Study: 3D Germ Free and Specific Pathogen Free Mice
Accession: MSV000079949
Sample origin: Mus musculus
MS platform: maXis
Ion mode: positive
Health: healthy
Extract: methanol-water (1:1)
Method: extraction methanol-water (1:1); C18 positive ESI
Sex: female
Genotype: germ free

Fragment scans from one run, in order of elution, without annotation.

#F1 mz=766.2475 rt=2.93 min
peak         mass         Abund
======================================
1            190.090      14
2            274.085      16
3            299.109      18
4            315.171      14
5            325.165      13
6            430.203      13
7            454.097      13
8            481.121      13
9            586.774      14
10           595.187      14
11           596.220      13
12           635.137      18
13           665.258      21
14           721.225      32
15           730.224      23
16           732.232      14
17           748.228      17
18           766.248      100

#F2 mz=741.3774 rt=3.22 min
peak         mass         Abund
======================================
1            129.104      42
2            211.142      28
3            230.113      61
4            258.145      22
5            269.169      23
6            297.193      32
7            302.133      24
8            325.186      92
9            396.219      34
10           399.189      24
11           440.250      100
12           441.251      25
13           511.289      37
14           512.264      30
15           557.245      23
16           626.311      54
17           627.318      38
18           741.375      78

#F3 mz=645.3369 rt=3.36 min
peak         mass         Abund
======================================
1            136.079      47
2            173.132      69
3            189.092      48
4            214.120      53
5            215.142      100
6            243.133      50
7            261.149      42
8            267.135      37
9            301.114      49
10           301.150      63
11           343.247      39
12           380.171      44
13           414.233      61
14           478.230      60
15           498.248      41
16           498.324      41
17           642.342      49
18           645.337      61

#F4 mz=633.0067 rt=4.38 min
peak         mass         Abund
======================================
1            84.051       17
2            86.105       33
3            104.065      19
4            136.082      24
5            137.102      21
6            199.182      100
7            201.130      35
8            227.181      19
9            229.159      23
10           249.123      18
11           272.160      22
12           298.216      18
13           502.262      33
14           520.268      22
15           536.230      51
16           536.337      17
17           538.305      19
18           573.260      20

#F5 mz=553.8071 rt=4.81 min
peak         mass         Abund
======================================
1            86.106       64
2            104.067      68
3            129.107      64
4            170.053      66
5            197.171      70
6            206.168      68
7            249.042      68
8            258.139      78
9            302.194      71
10           375.214      60
11           399.666      61
12           413.259      70
13           443.285      60
14           462.058      62
15           472.272      92
16           493.259      62
17           538.272      100
18           542.292      61

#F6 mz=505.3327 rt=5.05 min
peak         mass         Abund
======================================
1            115.093      13
2            122.112      16
3            124.088      13
4            130.068      14
5            159.095      16
6            166.990      13
7            186.100      16
8            237.050      15
9            269.115      14
10           272.951      17
11           284.184      13
12           343.206      13
13           361.220      18
14           363.236      15
15           383.897      13
16           430.732      14
17           451.065      14
18           505.328      100

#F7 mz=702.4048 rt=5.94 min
peak         mass         Abund
======================================
1            86.105       12
2            116.074      19
3            116.097      12
4            141.111      11
5            161.109      12
6            229.161      17
7            243.152      11
8            287.176      11
9            315.164      12
10           333.179      100
11           334.182      25
12           335.178      11
13           361.173      11
14           466.036      13
15           474.256      21
16           560.365      12
17           587.349      20
18           590.334      11

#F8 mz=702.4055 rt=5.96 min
peak         mass         Abund
======================================
1            116.077      12
2            146.099      12
3            207.016      10
4            227.180      15
5            229.151      11
6            249.168      12
7            286.111      11
8            333.180      100
9            334.181      40
10           353.195      11
11           361.170      21
12           430.238      13
13           474.258      30
14           475.268      19
15           537.341      11
16           564.310      11
17           587.350      19
18           699.088      11

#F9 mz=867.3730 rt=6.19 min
peak         mass         Abund
======================================
1            85.959       4
2            102.059      3
3            104.113      4
4            110.080      4
5            119.091      4
6            412.323      4
7            430.291      4
8            437.195      13
9            444.991      4
10           453.167      100
11           454.172      22
12           455.169      13
13           456.275      4
14           487.271      3
15           490.306      4
16           491.281      3
17           564.297      4
18           685.902      4

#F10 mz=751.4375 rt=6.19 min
peak         mass         Abund
======================================
1            104.115      8
2            105.124      6
3            159.085      5
4            184.080      5
5            208.001      5
6            216.056      5
7            228.162      5
8            306.672      6
9            338.239      7
10           344.298      5
11           437.193      100
12           438.195      44
13           454.972      5
14           464.202      5
15           479.696      5
16           490.282      10
17           502.028      6
18           581.324      5

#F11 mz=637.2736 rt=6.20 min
peak         mass         Abund
======================================
1            95.092       23
2            104.114      32
3            104.128      16
4            153.130      14
5            155.014      20
6            167.044      13
7            185.174      14
8            219.102      13
9            293.206      13
10           298.059      15
11           311.258      100
12           312.257      25
13           327.752      14
14           437.195      39
15           438.195      16
16           477.092      16
17           510.059      14
18           568.232      13

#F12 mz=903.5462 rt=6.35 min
peak         mass         Abund
======================================
1            104.113      17
2            167.080      10
3            170.110      10
4            176.994      10
5            216.060      10
6            251.956      10
7            275.172      10
8            311.260      46
9            313.272      11
10           391.234      10
11           434.264      29
12           452.277      100
13           453.280      23
14           474.266      10
15           493.296      10
16           545.342      10
17           558.272      8
18           633.606      8
